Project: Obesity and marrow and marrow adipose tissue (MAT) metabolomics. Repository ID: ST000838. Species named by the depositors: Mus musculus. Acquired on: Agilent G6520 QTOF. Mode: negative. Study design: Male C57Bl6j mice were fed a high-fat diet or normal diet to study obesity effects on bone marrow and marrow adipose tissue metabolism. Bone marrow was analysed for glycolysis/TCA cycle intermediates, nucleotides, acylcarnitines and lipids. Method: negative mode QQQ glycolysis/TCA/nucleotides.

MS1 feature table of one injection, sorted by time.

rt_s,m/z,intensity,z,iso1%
137,894.949,1.5e3,-,-
137,155.867,1.2e3,-,-
137,680.963,1.0e3,-,-
137,994.943,9.1e2,-,-
138,744.960,2.0e3,-,-
138,681.312,1.4e3,-,-
138,694.963,1.2e3,-,-
138,630.965,9.9e2,-,-
138,830.953,9.3e2,-,-
139,430.978,2.0e3,-,-
139,480.974,1.3e3,-,-
139,111.002,1.2e3,-,-
139,644.964,1.2e3,-,-
139,580.968,1.1e3,-,-
139,194.989,9.2e2,-,-
140,444.977,1.7e3,-,-
140,280.986,1.6e3,-,-
140,494.973,1.0e3,-,-
141,180.992,2.1e3,-,-
141,530.972,1.1e3,-,-
141,444.242,8.4e2,-,-
141,271.026,8.2e2,-,-
143,461.271,1.8e3,-,-
143,128.035,1.2e3,-,-
143,394.980,1.1e3,-,-
145,591.576,1.0e3,-,-
146,158.058,1.9e3,-,-
146,289.056,1.8e3,-,-
146,288.068,1.2e3,-,-
146,244.987,1.0e3,-,-
146,489.141,8.8e2,-,-
147,439.277,1.3e3,-,-
147,314.908,1.0e3,-,-
147,435.156,8.5e2,-,-
148,375.136,2.1e3,-,-
148,381.233,2.1e3,-,-
148,395.251,1.8e3,-,-
148,513.306,1.0e3,-,-
148,164.839,9.6e2,-,-
148,469.288,9.4e2,-,-
